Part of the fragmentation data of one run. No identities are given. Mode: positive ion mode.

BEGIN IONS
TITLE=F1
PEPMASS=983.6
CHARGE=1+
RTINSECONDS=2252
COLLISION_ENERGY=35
356.8 34
455.5 37
464.3 39
484.4 36
491.2 41
504.6 34
529.7 39
543.3 39
623.2 100
690.4 97
699.6 95
821.4 91
827.6 35
895.8 38
925.4 37
933.7 34
965.5 45
966.2 51
END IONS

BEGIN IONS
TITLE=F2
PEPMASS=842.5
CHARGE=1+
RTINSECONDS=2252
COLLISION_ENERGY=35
349.1 21
377.5 16
438.0 31
489.4 15
519.4 16
532.1 19
551.6 16
611.0 22
643.3 29
702.7 28
754.3 42
764.2 16
783.6 19
802.6 20
808.4 20
810.0 19
824.2 100
825.4 20
END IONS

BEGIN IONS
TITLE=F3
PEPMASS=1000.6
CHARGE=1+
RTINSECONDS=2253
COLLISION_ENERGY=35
564.4 29
687.2 53
688.3 39
715.3 48
716.3 55
778.6 36
829.2 32
838.2 100
902.3 40
919.3 46
927.8 66
932.1 73
935.9 32
939.1 47
958.3 75
972.5 49
981.5 42
982.3 61
END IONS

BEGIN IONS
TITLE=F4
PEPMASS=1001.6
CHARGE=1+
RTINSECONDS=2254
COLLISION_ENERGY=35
511.3 31
529.7 20
533.0 25
543.4 100
544.1 27
659.5 20
665.0 23
688.2 23
695.5 37
709.3 29
789.5 17
857.5 39
931.5 16
934.7 29
939.3 23
952.5 32
983.6 21
984.6 20
END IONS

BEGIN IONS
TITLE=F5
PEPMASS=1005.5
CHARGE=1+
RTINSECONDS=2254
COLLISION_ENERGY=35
533.3 15
551.2 4
695.3 100
696.2 3
713.3 36
843.5 17
907.4 5
END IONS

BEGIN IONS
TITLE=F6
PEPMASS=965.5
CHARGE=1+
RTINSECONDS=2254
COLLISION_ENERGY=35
349.2 25
623.5 23
787.6 15
803.4 36
804.3 20
850.4 21
865.5 14
879.5 38
880.4 17
881.5 19
883.5 16
893.4 19
905.3 21
919.3 29
919.9 20
931.6 18
932.6 26
947.4 100
END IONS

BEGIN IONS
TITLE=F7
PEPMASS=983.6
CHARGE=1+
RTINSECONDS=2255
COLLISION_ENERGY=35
349.3 36
470.4 27
511.2 87
543.4 72
561.2 31
585.2 25
623.5 33
640.7 27
641.6 24
689.6 29
703.7 30
732.8 34
802.5 23
803.4 25
821.3 100
897.5 50
924.5 25
958.3 47
END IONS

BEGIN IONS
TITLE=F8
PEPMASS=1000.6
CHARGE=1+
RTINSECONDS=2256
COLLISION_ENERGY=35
462.2 49
543.5 35
587.2 41
592.1 45
657.6 28
658.5 30
687.3 100
695.4 49
775.4 22
819.4 22
837.8 21
888.1 27
917.4 27
933.4 39
967.6 29
981.8 27
982.5 37
983.9 28
END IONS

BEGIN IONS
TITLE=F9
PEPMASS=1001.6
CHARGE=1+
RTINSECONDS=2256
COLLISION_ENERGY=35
510.0 48
543.0 17
659.7 15
695.4 100
709.3 18
742.6 15
800.5 25
803.4 21
825.3 18
832.9 15
839.1 36
857.4 43
867.4 14
888.9 17
923.0 21
979.7 28
983.2 32
986.9 21
END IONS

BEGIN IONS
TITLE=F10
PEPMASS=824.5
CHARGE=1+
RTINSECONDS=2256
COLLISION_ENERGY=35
387.5 10
467.2 15
481.6 10
553.6 36
566.0 11
567.4 13
627.3 55
641.5 9
645.2 100
663.4 18
709.5 34
719.8 13
748.4 15
789.1 12
792.4 11
805.4 29
806.5 46
807.4 18
END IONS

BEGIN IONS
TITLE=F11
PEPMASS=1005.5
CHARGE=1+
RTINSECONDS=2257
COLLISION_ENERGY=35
533.3 13
551.3 4
695.3 100
696.3 3
713.3 33
843.4 16
907.4 4
END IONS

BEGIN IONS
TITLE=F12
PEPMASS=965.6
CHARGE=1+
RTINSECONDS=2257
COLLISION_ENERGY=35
559.3 12
607.5 12
641.2 19
655.3 11
657.3 14
672.9 15
685.9 12
803.4 30
823.3 12
836.9 15
867.5 14
879.3 18
880.4 23
893.5 18
905.4 31
919.4 38
931.4 11
947.4 100
END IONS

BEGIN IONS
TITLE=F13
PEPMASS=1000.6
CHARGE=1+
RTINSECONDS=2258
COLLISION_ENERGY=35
363.0 21
543.3 32
597.0 20
641.1 29
657.4 19
695.2 29
819.1 22
830.4 26
831.6 56
839.8 20
847.6 20
914.3 21
931.2 34
932.2 85
977.2 21
978.4 26
982.9 40
984.5 100
END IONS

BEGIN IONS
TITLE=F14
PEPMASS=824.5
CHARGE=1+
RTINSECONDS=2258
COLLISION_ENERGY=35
466.2 34
496.9 23
553.9 70
581.5 28
582.5 29
627.3 81
644.7 28
645.4 45
651.3 24
652.4 22
662.2 28
709.3 28
719.1 31
737.7 27
761.4 37
789.1 84
805.4 30
806.3 100
END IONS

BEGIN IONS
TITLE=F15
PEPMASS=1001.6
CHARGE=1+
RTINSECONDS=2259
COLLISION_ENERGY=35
405.1 28
509.7 15
533.0 13
551.8 15
657.6 14
678.0 24
691.3 21
695.3 100
709.4 77
714.3 23
773.1 18
776.3 15
839.6 27
844.9 13
905.7 15
957.5 17
973.5 22
984.7 38
END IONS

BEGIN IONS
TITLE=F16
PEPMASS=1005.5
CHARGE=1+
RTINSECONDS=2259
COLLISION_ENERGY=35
533.3 12
551.3 5
695.3 100
713.3 46
843.4 19
907.5 5
END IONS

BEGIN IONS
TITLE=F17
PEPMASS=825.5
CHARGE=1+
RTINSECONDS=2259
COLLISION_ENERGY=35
448.4 16
489.1 17
516.5 16
531.3 17
554.2 35
566.9 20
593.3 22
645.2 24
680.3 19
684.2 39
693.9 24
695.2 49
727.1 30
738.1 44
751.0 42
786.0 19
802.7 51
807.0 100
END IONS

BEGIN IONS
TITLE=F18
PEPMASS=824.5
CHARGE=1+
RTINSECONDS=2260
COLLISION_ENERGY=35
498.0 17
553.2 23
554.2 19
566.2 20
567.2 26
568.4 21
580.2 29
609.3 28
644.2 23
645.4 62
651.1 58
652.2 27
693.7 31
737.7 22
738.6 29
750.3 22
788.8 22
806.3 100
END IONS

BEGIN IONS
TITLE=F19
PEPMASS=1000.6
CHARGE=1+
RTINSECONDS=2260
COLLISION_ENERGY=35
559.3 42
596.7 58
709.3 51
837.7 46
857.3 67
862.5 47
874.2 100
910.2 36
914.6 37
919.3 91
928.2 63
934.4 61
939.5 36
956.7 58
972.7 89
974.3 65
981.7 37
982.5 69
END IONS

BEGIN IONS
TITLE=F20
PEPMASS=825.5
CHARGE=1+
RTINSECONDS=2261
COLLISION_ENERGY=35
349.2 36
396.1 21
477.2 27
531.2 30
553.6 36
581.5 39
584.5 29
609.4 45
627.4 33
693.2 29
694.6 44
751.3 32
764.1 21
778.6 23
794.4 61
806.3 74
807.3 100
807.9 30
END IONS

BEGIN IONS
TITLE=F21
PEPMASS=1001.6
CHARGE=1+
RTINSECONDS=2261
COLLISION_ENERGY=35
363.7 18
462.2 16
533.3 88
577.2 14
677.3 13
695.4 57
709.1 100
808.0 17
827.5 19
830.6 17
837.4 14
838.7 11
839.4 17
858.2 21
932.9 63
946.0 25
983.5 10
984.7 23
END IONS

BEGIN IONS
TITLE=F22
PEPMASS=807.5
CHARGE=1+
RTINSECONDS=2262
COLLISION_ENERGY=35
385.3 34
497.3 32
515.3 34
523.4 57
524.2 30
551.3 35
592.2 49
607.2 54
608.2 40
609.2 31
627.5 38
633.3 32
645.2 33
675.4 46
676.4 43
693.5 53
717.5 100
789.4 63
END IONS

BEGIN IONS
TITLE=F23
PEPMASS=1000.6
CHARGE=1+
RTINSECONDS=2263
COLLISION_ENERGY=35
510.1 42
580.3 36
602.4 51
707.5 59
709.4 65
771.5 58
857.8 87
880.3 50
896.5 46
898.5 63
921.8 51
931.2 56
937.1 46
940.6 100
951.3 38
957.4 37
958.3 42
972.4 65
END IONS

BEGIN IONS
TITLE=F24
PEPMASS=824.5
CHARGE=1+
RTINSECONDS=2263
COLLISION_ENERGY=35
388.6 9
466.7 9
479.3 9
484.2 11
553.8 20
565.4 10
566.6 14
567.5 11
568.3 14
581.5 13
582.3 11
627.3 9
650.3 8
651.3 15
698.7 11
765.4 9
805.6 40
806.4 100
END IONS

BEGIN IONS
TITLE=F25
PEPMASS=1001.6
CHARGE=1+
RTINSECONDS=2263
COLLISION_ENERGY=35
313.1 18
350.5 18
408.6 25
533.3 33
677.3 17
695.4 34
709.2 100
827.5 43
839.4 23
906.6 23
928.5 29
938.1 20
939.7 32
959.3 21
964.8 19
973.6 17
983.2 43
984.9 91
END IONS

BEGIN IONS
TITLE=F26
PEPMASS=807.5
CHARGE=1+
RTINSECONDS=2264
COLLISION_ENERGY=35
373.2 34
413.3 41
499.2 34
523.2 41
524.1 28
563.3 29
592.3 79
607.4 24
609.3 24
619.3 27
627.2 22
633.4 26
645.2 49
647.4 29
675.5 89
693.4 48
717.4 80
789.3 100
END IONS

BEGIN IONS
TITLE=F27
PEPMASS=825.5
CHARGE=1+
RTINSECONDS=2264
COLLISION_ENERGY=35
380.5 19
383.1 36
448.4 19
456.2 21
549.6 22
555.3 38
597.2 24
653.1 29
663.0 24
694.9 40
695.6 23
738.3 26
744.9 19
747.3 19
751.5 51
765.3 21
806.4 72
807.1 100
END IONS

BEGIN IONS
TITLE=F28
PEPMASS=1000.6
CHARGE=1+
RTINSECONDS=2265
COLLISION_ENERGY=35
356.2 25
468.7 25
477.3 26
533.4 60
545.3 27
586.7 24
709.5 35
767.4 24
872.3 23
873.6 46
914.3 32
915.2 30
931.8 37
934.1 55
936.3 84
959.6 32
973.7 50
984.1 100
END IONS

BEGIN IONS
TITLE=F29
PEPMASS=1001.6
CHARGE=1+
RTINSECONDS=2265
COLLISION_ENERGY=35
533.3 100
621.5 18
709.3 60
772.9 25
800.7 17
827.5 77
838.6 28
839.3 36
928.0 34
932.0 17
933.0 17
940.0 32
942.6 31
944.1 16
951.6 19
958.8 23
971.3 14
983.3 20
END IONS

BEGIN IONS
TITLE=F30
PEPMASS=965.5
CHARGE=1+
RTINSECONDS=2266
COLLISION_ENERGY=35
543.2 12
627.3 14
641.4 9
673.4 14
689.3 9
695.4 39
754.4 9
802.9 11
803.5 19
810.5 9
837.3 16
838.2 17
867.4 11
879.6 14
880.4 28
919.5 10
947.5 100
948.4 16
END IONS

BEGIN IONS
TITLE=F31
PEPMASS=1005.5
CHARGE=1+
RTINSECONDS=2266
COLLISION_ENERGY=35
533.2 7
551.3 10
615.2 5
695.3 52
713.3 100
714.4 3
843.4 21
907.4 5
END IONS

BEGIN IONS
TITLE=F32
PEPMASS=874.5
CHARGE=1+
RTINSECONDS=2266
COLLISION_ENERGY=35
475.2 32
493.1 15
511.1 22
533.2 74
534.3 23
581.1 32
582.1 11
627.3 17
645.2 13
659.2 40
677.4 100
744.0 19
788.4 11
800.4 19
820.7 19
839.3 21
855.4 15
856.4 12
END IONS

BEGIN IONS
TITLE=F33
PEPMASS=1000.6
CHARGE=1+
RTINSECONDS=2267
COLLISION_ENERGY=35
492.0 31
561.3 37
639.4 32
660.9 47
709.2 45
753.4 28
820.4 35
830.6 47
856.4 29
867.3 30
873.3 46
921.1 31
932.0 66
936.5 39
937.3 100
939.3 31
964.5 36
980.9 44
END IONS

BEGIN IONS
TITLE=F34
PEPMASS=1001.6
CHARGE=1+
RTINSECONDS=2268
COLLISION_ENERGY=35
429.2 16
509.2 25
510.4 26
533.3 100
623.7 21
695.3 19
709.2 66
735.4 23
762.4 22
825.2 20
827.4 21
837.9 16
839.0 22
857.7 19
897.9 19
907.1 28
938.1 18
984.5 41
END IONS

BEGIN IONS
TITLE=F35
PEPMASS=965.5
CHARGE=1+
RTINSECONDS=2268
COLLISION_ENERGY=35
465.3 8
605.2 9
667.5 7
673.2 20
695.4 45
741.1 7
754.2 16
769.5 9
803.2 21
837.4 14
838.4 21
855.4 5
867.6 13
879.3 6
880.3 19
919.4 16
947.4 100
948.4 9
END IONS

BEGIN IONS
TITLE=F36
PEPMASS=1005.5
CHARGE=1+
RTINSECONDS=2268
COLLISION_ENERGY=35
533.2 7
551.3 11
615.3 5
695.3 50
713.3 100
843.4 20
907.4 4
END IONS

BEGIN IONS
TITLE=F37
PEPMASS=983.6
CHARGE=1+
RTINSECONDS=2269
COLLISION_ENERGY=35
356.3 21
445.1 23
502.9 24
570.5 54
623.3 27
689.4 19
727.3 26
731.6 25
770.4 26
785.2 41
821.0 100
855.2 31
897.5 24
901.8 22
920.3 28
933.7 24
935.5 23
965.1 77
END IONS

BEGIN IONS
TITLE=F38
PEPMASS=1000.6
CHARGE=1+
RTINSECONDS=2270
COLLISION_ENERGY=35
486.7 28
511.4 50
533.4 73
543.1 36
570.4 42
709.5 41
735.8 26
753.1 55
785.4 53
798.7 57
799.6 52
831.3 28
837.1 46
838.1 29
839.5 25
906.8 74
937.2 63
984.3 100
END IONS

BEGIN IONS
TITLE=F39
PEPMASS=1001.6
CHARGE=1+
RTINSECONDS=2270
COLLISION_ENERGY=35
470.3 10
510.3 9
533.3 100
607.3 8
673.4 9
695.4 7
701.4 10
709.2 56
710.4 8
715.4 9
787.0 8
827.4 61
830.9 7
839.4 14
927.9 17
929.1 12
983.4 14
984.6 51
END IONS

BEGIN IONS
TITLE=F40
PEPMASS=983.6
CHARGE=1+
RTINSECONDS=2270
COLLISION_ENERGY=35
400.4 48
511.5 44
549.2 27
599.6 49
643.3 40
658.6 31
741.3 43
759.4 32
907.3 28
923.8 32
925.0 59
933.8 74
939.5 33
940.5 63
951.6 46
959.6 43
965.0 100
965.6 35
END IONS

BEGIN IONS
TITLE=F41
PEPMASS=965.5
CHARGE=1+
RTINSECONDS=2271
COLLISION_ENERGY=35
547.3 12
623.5 13
627.4 11
641.6 12
655.2 17
673.1 16
695.3 57
713.3 20
754.3 14
769.2 17
803.5 37
837.3 24
838.3 25
867.3 13
880.5 20
919.4 28
946.8 12
947.5 100
END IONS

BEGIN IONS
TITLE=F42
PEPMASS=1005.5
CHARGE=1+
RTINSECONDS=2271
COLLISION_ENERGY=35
533.2 7
551.3 12
615.3 5
695.3 56
713.3 100
714.3 5
843.4 21
893.5 4
907.4 5
END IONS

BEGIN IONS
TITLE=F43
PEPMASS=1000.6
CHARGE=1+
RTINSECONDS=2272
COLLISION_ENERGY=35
477.3 41
533.1 40
555.5 52
709.5 67
735.4 86
753.3 78
785.2 40
829.7 51
830.6 43
928.7 39
931.8 41
936.5 69
937.4 64
939.4 53
972.7 62
979.6 45
984.1 100
984.9 74
END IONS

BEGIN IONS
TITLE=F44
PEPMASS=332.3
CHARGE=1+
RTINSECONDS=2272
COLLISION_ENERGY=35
108.2 17
135.4 21
157.3 9
183.1 9
191.1 76
216.0 7
222.4 11
235.5 8
264.1 8
265.2 12
285.9 8
287.3 9
290.0 32
291.5 8
297.1 61
300.4 9
314.1 100
316.3 17
END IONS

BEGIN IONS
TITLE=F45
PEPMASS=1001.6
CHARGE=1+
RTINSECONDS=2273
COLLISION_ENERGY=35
533.3 100
535.4 13
543.5 8
607.0 5
675.3 7
691.5 6
692.5 5
695.5 9
696.4 6
709.3 39
710.2 5
783.5 10
825.3 12
827.5 73
839.4 9
924.7 5
951.7 9
973.4 7
END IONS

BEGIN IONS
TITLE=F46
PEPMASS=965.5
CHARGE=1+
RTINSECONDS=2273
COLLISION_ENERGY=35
627.2 17
641.5 10
673.2 35
695.3 41
713.4 22
741.4 8
754.4 9
769.4 17
802.6 9
803.5 25
809.6 8
837.4 24
838.3 28
867.5 24
880.3 13
919.5 51
947.3 100
948.3 12
END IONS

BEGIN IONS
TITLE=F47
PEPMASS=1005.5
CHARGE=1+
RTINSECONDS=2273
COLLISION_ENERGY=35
533.3 11
551.2 12
615.3 5
695.3 73
696.3 4
713.3 100
843.4 22
907.5 6
END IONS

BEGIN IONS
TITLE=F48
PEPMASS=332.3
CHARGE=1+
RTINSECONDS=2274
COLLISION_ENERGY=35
135.3 10
191.1 100
297.2 98
END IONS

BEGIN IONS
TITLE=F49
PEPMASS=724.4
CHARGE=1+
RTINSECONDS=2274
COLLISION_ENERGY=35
229.1 18
276.3 28
406.2 38
414.1 32
427.2 18
428.3 23
515.3 30
524.4 33
525.4 30
529.1 25
538.6 47
562.4 54
604.3 48
612.7 100
625.5 19
696.7 56
706.6 29
715.0 57
END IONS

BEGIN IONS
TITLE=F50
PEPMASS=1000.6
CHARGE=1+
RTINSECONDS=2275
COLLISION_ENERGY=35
363.3 32
458.5 30
486.9 30
533.5 48
583.1 23
709.4 29
735.6 72
753.2 71
785.3 30
814.7 33
837.3 32
913.0 22
936.5 26
937.4 49
957.0 27
971.2 25
981.5 33
984.0 100
END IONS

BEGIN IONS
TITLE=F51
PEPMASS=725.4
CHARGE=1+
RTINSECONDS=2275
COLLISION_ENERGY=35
282.9 44
361.4 93
369.2 23
372.9 25
379.4 61
385.0 46
401.3 100
511.3 54
515.3 40
538.2 32
539.3 35
564.1 38
641.4 30
643.2 43
650.3 47
665.3 45
706.6 39
707.5 84
END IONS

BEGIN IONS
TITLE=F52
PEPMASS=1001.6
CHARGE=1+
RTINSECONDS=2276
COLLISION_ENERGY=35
491.3 10
502.9 9
510.4 8
533.4 51
592.3 6
647.5 7
660.9 12
695.3 12
701.4 15
709.3 48
710.4 6
768.5 6
825.5 11
827.6 100
839.5 10
857.4 8
952.0 8
984.8 10
END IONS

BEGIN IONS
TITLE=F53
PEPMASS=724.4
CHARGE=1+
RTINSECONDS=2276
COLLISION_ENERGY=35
331.9 46
336.5 95
349.1 32
350.2 47
363.4 30
365.8 34
401.4 31
428.1 43
429.5 33
531.0 33
534.7 44
538.4 29
545.5 54
611.4 100
612.4 92
630.6 53
706.5 87
708.2 56
END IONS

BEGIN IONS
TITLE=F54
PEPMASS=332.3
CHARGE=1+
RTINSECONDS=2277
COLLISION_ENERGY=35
135.3 11
191.0 100
297.1 73
314.3 5
315.3 5
END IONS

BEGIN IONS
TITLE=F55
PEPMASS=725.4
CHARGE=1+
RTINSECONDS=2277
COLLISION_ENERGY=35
215.3 9
263.4 8
327.2 10
528.3 31
538.4 18
539.5 8
544.3 6
546.3 12
552.1 6
613.1 23
614.0 7
639.6 12
653.0 9
672.3 15
690.1 100
702.0 12
707.4 32
708.7 15
END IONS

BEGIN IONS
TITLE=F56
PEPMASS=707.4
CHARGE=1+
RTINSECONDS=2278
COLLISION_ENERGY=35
265.5 14
305.1 11
323.4 12
391.2 28
411.3 8
465.3 10
503.2 14
525.4 14
535.2 16
543.3 22
545.3 100
559.2 9
587.7 26
595.5 23
615.3 7
637.1 10
680.2 11
689.5 12
END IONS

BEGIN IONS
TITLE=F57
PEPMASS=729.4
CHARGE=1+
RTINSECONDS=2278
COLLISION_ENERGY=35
465.2 35
505.2 100
END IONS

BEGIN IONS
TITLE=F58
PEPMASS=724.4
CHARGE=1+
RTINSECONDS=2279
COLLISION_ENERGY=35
317.1 20
367.3 11
518.4 15
526.9 28
537.5 18
540.4 12
544.8 12
559.5 13
563.2 27
565.6 14
580.6 13
611.5 27
612.4 30
629.4 20
668.4 13
688.8 100
689.8 12
705.5 32
END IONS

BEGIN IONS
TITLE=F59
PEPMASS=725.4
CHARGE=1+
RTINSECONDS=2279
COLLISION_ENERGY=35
364.8 6
503.4 8
510.4 6
527.7 30
528.4 40
544.4 5
545.2 25
546.0 67
581.5 8
615.6 7
627.2 7
667.4 11
672.4 6
689.0 16
689.6 20
690.2 100
693.4 7
707.3 5
END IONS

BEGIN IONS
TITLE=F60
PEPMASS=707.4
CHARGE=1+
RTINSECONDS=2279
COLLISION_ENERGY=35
243.2 22
315.1 8
321.3 9
359.5 7
505.1 11
521.4 14
527.0 47
535.1 23
545.3 22
589.2 13
595.3 100
596.0 10
637.3 12
647.8 11
670.2 10
671.3 19
675.2 10
689.2 35
END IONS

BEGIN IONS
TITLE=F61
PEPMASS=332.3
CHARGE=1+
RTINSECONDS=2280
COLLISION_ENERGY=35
161.2 41
162.2 28
168.9 23
182.3 14
227.4 13
260.4 30
263.4 20
269.4 35
272.1 25
273.3 100
283.9 30
287.1 13
288.1 44
297.4 44
300.1 89
314.0 23
317.2 54
318.2 50
END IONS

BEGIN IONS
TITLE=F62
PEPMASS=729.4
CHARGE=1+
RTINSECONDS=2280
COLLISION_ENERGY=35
465.2 38
505.2 100
END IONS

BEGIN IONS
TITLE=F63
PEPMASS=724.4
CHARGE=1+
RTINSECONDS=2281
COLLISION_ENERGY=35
254.0 5
321.1 10
413.2 6
435.4 5
463.5 5
514.3 15
524.4 9
527.3 60
545.2 87
561.6 9
593.0 8
611.4 8
625.3 7
626.3 6
640.2 5
687.7 6
688.6 22
689.3 100
END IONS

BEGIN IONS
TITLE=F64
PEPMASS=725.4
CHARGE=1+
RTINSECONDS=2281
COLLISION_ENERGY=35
448.9 6
460.9 4
516.4 6
527.2 19
528.3 34
538.3 4
545.1 22
546.2 33
563.2 12
613.2 5
639.8 7
672.3 13
675.5 4
688.6 5
689.3 16
690.1 100
693.3 4
706.8 6
END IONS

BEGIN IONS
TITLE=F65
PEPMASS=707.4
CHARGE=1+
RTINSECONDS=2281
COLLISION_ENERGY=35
245.2 16
285.5 18
291.3 14
369.4 26
503.7 23
521.2 14
525.1 26
527.2 12
535.4 31
537.1 20
545.4 52
567.6 15
583.3 12
595.4 100
671.2 35
688.8 31
689.5 27
690.4 20
END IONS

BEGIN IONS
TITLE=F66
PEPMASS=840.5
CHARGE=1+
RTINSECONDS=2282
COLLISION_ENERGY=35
321.5 8
397.6 7
456.3 7
485.7 16
515.1 8
533.2 27
611.2 100
661.1 23
667.2 8
719.3 7
759.6 17
772.8 11
794.5 13
797.4 15
805.1 11
818.6 7
822.3 14
823.1 8
END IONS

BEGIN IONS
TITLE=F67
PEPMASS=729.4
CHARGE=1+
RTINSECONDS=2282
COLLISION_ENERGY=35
465.2 36
505.2 100
END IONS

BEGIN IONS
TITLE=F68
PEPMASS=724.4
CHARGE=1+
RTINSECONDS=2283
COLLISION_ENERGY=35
271.4 36
349.8 22
362.2 13
424.2 26
427.3 13
431.4 19
512.9 28
519.5 25
525.3 13
527.3 66
545.5 50
546.4 21
611.5 81
612.7 18
627.7 27
630.3 15
689.0 100
690.3 13
END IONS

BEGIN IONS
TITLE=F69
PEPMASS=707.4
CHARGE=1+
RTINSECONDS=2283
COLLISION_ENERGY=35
265.3 23
276.3 18
293.2 19
407.3 21
413.6 18
414.9 15
421.1 15
471.3 36
527.3 27
535.4 58
539.2 13
545.3 31
563.3 17
588.5 16
595.4 100
613.6 30
675.3 24
689.4 42
END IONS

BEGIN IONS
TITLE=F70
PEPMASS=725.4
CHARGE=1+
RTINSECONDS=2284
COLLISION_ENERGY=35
410.5 5
481.3 10
489.3 12
513.5 8
514.1 21
515.3 15
527.3 7
528.3 22
546.2 75
563.1 10
577.5 8
607.4 6
613.3 25
626.2 6
671.6 7
690.0 100
697.3 14
698.3 8
END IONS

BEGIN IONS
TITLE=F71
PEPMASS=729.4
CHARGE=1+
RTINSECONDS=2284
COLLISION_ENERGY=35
465.2 37
505.2 100
END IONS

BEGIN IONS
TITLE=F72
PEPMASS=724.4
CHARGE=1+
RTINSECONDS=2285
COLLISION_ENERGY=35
380.1 19
422.2 19
432.4 30
513.3 43
515.0 49
527.3 23
538.3 34
544.9 28
567.1 16
607.1 26
611.3 36
612.3 27
665.5 17
689.1 100
696.5 21
705.4 18
706.0 20
707.7 26
END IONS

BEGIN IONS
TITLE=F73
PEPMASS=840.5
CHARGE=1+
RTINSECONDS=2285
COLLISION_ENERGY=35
533.2 48
548.6 20
549.3 80
558.9 18
611.3 100
614.3 19
643.3 27
657.5 19
660.7 29
724.7 17
772.8 32
773.4 25
777.4 18
794.3 18
804.6 15
817.5 21
822.0 54
822.8 22
END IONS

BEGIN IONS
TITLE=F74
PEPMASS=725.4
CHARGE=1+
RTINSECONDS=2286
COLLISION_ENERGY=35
301.5 23
362.6 26
369.2 29
378.3 19
399.5 19
525.0 17
531.3 30
545.2 52
546.1 50
553.5 22
557.2 29
567.2 63
579.0 30
612.4 100
613.3 28
688.5 24
689.9 17
707.4 41
END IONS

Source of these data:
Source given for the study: Arabidopsis thaliana
MS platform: LTQ-FT (Thermo Fisher Scientific)
Run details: isolate: KDRI2022_SE20_AT0001; tissue: leaf; organism: Arabidopsis thaliana
Project: Arabidopsis thaliana leaf metabolite analysis for a software test
